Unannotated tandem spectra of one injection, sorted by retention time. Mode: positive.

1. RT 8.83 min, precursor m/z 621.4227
(74.097 100)
(183.162 49)
(185.159 12)
(219.220 6)
(147.185 6)
(57.070 3)
(136.085 2)
(108.005 2)
(621.421 2)
(124.930 2)
(75.101 2)
(80.103 2)

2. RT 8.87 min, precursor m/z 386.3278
(74.097 100)
(57.071 11)
(296.165 4)
(368.188 4)
(270.150 3)
(303.323 3)
(116.884 3)
(312.195 2)
(311.189 2)
(179.193 2)

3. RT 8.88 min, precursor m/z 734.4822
(74.097 100)
(183.162 40)
(185.159 38)
(147.186 10)
(223.135 6)
(580.873 5)
(700.961 5)
(534.703 4)

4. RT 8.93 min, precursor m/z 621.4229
(74.097 100)
(183.162 51)
(185.159 13)
(147.186 11)
(219.202 5)
(57.071 3)
(303.331 2)
(574.435 2)
(464.717 2)
(284.353 1)

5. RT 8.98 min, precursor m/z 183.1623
(74.097 100)
(113.964 18)
(57.071 12)
(131.974 8)
(72.938 7)
(159.969 4)
(155.086 4)
(95.086 4)
(81.070 3)
(159.946 3)
(118.967 3)
(90.948 3)
(159.932 3)
(56.943 3)
(141.959 3)
(168.093 3)
(155.975 2)
(137.003 2)

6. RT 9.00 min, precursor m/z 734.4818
(74.097 100)
(185.159 41)
(183.163 35)
(147.186 14)
(219.900 10)
(477.177 5)
(219.922 4)
(174.131 4)
(222.746 4)
(257.198 4)
(276.072 4)

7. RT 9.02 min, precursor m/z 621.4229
(74.097 100)
(183.162 50)
(185.159 12)
(147.186 10)
(57.070 3)
(223.756 3)
(75.100 2)
(119.086 2)
(438.248 2)
(96.119 2)

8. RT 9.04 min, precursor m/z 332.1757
(86.061 100)
(265.133 51)
(58.066 27)
(332.176 25)
(180.081 23)
(247.121 4)
(180.157 4)
(179.154 3)
(74.097 3)
(172.849 2)

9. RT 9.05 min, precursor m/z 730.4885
(74.097 100)
(183.162 87)
(185.159 17)
(147.186 12)
(219.136 4)
(292.228 3)
(401.292 3)
(294.225 2)
(57.070 2)
(403.292 2)
(202.096 1)
(101.096 1)
(205.763 1)
(52.979 1)
(303.317 1)

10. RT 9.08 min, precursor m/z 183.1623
(105.034 100)
(74.097 37)
(113.964 6)
(57.071 4)
(72.938 3)
(131.974 2)
(95.050 2)
(155.086 2)
(159.970 2)
(168.094 2)
(53.039 2)
(118.968 1)
(141.959 1)
(90.948 1)
(95.086 1)

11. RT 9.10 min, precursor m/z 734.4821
(74.097 100)
(185.159 40)
(183.162 37)
(147.186 8)
(220.776 6)
(381.464 5)
(294.225 4)
(216.099 3)
(514.139 3)

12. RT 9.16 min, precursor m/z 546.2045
(74.097 100)
(91.058 11)
(546.203 11)
(57.071 10)
(344.976 8)
(59.050 8)
(73.048 6)
(75.100 4)
(444.389 3)

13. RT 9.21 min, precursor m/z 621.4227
(74.097 100)
(183.162 53)
(185.160 13)
(147.185 8)
(621.414 2)
(57.071 2)
(135.827 1)
(84.024 1)
(223.748 1)
(570.295 1)
(351.854 1)
(75.100 1)

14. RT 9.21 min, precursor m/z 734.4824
(74.097 100)
(185.159 52)
(183.162 48)
(147.186 11)
(218.781 10)
(218.805 6)
(303.329 5)
(57.071 4)
(479.133 4)
(184.166 4)
(169.832 3)

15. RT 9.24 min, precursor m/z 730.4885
(74.097 100)
(183.162 77)
(185.160 17)
(147.186 12)
(292.229 4)
(219.161 3)
(57.070 3)
(294.226 3)
(219.185 3)
(303.342 3)
(605.428 2)
(144.038 1)

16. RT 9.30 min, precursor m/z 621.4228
(74.097 100)
(183.162 45)
(185.159 12)
(147.186 9)
(223.762 2)
(296.995 1)
(258.152 1)
(124.109 1)
(481.246 1)
(75.100 1)
(531.510 1)

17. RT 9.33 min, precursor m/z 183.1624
(74.097 100)
(113.964 15)
(57.071 13)
(105.034 11)
(131.974 8)
(72.938 6)
(168.094 6)
(118.968 6)
(155.975 5)
(95.086 5)
(155.086 5)
(159.970 5)
(56.943 3)
(81.070 3)
(90.948 3)
(137.002 3)
(118.992 3)
(123.081 3)

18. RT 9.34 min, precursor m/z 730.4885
(74.097 100)
(183.162 90)
(185.159 14)
(147.186 14)
(219.128 6)
(294.226 3)
(292.228 3)
(401.293 2)
(605.413 2)
(403.291 2)
(303.321 2)
(650.449 2)
(57.071 1)
(148.109 1)
(106.044 1)
(134.000 1)
(445.193 1)
(53.052 1)

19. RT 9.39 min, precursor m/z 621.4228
(74.097 100)
(183.162 44)
(147.186 10)
(185.159 9)
(621.414 3)
(57.071 2)
(223.747 2)
(75.100 2)
(254.819 1)
(133.103 1)
(245.093 1)
(312.835 1)

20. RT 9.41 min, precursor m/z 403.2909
(74.097 100)
(284.266 43)
(283.263 14)
(183.162 9)
(375.168 8)
(107.086 5)
(57.071 4)
(95.086 4)
(81.071 4)
(398.185 4)
(303.315 4)
(183.119 3)
(109.101 3)
(131.085 3)
(159.117 3)
(83.050 3)
(147.186 3)
(303.346 3)

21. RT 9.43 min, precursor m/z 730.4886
(74.097 100)
(183.162 78)
(185.159 18)
(147.186 11)
(217.020 10)
(292.228 4)
(59.050 3)
(403.293 2)
(650.449 2)
(294.224 2)
(401.294 2)
(57.071 2)
(303.312 2)
(611.416 2)
(668.722 2)
(239.094 1)
(251.952 1)
(488.236 1)

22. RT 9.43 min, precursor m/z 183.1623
(74.097 100)
(113.964 17)
(57.071 11)
(105.034 11)
(118.968 7)
(72.938 7)
(131.974 6)
(159.969 6)
(155.085 6)
(168.093 5)
(118.991 5)
(95.086 5)
(81.070 4)
(71.050 4)
(137.002 3)
(67.055 3)
(71.086 3)
(123.081 2)

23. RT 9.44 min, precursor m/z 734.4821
(74.097 100)
(183.162 40)
(185.160 39)
(147.185 11)
(221.800 5)
(293.701 4)
(59.050 4)

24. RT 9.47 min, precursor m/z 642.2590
(74.097 100)
(562.395 17)
(218.747 12)
(57.071 11)
(218.771 11)
(621.754 6)
(329.352 6)
(124.120 5)
(88.010 5)

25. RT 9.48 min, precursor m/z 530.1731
(530.173 100)
(344.976 93)
(91.058 48)
(74.097 40)
(73.047 39)
(415.036 20)
(114.074 7)
(326.965 6)
(367.993 5)
(58.907 4)
(57.071 3)
(399.004 2)
(417.017 2)
(184.073 2)
(61.011 2)
(112.869 1)
(83.049 1)
(120.953 1)

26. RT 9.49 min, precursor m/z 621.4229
(74.097 100)
(183.162 59)
(185.159 12)
(147.186 8)
(57.071 3)
(223.742 2)
(608.799 2)
(430.660 2)
(57.968 2)
(299.290 2)

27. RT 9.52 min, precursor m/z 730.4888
(183.162 100)
(74.097 93)
(185.159 18)
(147.186 12)
(59.050 8)
(218.248 6)
(292.227 4)
(218.222 4)
(650.446 3)
(294.224 3)
(117.091 3)
(403.290 2)
(397.178 2)
(698.641 2)
(446.236 2)
(163.179 2)
(252.996 2)

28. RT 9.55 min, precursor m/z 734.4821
(74.097 100)
(185.159 30)
(183.163 28)
(219.156 9)
(147.185 7)
(303.334 5)
(124.889 4)
(99.884 4)
(415.040 4)
(57.070 4)
(317.914 4)
(51.945 3)

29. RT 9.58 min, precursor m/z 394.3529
(74.097 100)
(266.009 11)
(57.071 11)
(265.005 6)
(334.068 2)
(97.065 2)
(224.280 2)
(81.070 2)
(115.861 2)
(86.940 2)
(90.876 2)

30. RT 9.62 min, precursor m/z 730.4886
(74.097 100)
(183.162 89)
(185.160 16)
(147.186 12)
(292.227 6)
(218.209 5)
(650.449 3)
(57.070 3)
(403.291 2)
(294.226 2)
(59.050 2)
(401.292 2)
(184.167 2)
(115.076 1)
(605.422 1)
(552.423 1)
(660.759 1)
(254.052 1)

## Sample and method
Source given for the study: environmental samples
Instrument: Q Exactive HF
Preparation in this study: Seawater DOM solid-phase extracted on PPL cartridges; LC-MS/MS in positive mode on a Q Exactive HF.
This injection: material: seawater dissolved organic matter; extract: PPL solid-phase extraction; method: LC-MS/MS positive mode, Q Exactive HF; setting: ocean cast 12
Data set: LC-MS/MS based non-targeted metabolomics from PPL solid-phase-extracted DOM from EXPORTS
